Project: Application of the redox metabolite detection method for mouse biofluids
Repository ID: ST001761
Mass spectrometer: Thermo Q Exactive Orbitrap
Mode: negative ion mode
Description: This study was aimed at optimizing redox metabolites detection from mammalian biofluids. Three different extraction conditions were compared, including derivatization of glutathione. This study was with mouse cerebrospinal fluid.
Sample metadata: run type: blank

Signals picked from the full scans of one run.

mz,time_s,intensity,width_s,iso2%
213.015,355,1.4e4,14,-
268.924,355,1.3e4,6,-
212.075,356,2.0e4,45,-
127.004,356,1.9e4,15,-
166.957,356,1.8e4,6,-
183.139,356,1.7e4,35,-
225.150,356,1.6e4,10,-
86.025,356,1.5e4,15,-
341.196,356,1.5e4,6,-
167.108,356,1.5e4,23,-
132.868,356,1.2e4,8,-
166.066,358,2.2e4,26,-
226.190,358,1.7e4,5,-
156.955,358,1.6e4,14,-
195.139,358,1.5e4,6,-
359.892,358,1.5e4,5,-
239.129,358,1.3e4,11,-
466.988,358,1.1e4,24,-
130.095,359,1.7e4,23,-
197.155,359,1.4e4,12,-
225.025,359,1.3e4,9,-
373.063,359,1.2e4,20,-
328.925,359,1.2e4,8,-
313.079,361,1.5e4,11,-
114.020,362,2.3e4,59,-
191.129,362,2.1e4,21,-
163.040,362,1.3e4,21,-
251.165,364,2.3e4,14,-
268.924,364,1.6e4,9,-
490.412,364,1.6e4,20,-
132.868,365,1.9e4,12,-
464.991,365,1.8e4,6,-
186.115,365,1.7e4,11,-
206.163,365,1.5e4,27,-
251.202,365,1.5e4,12,-
140.966,365,1.4e4,15,-
271.228,365,1.3e4,9,-
83.050,365,1.3e4,8,-
213.077,365,1.3e4,8,-
250.948,365,1.3e4,8,-
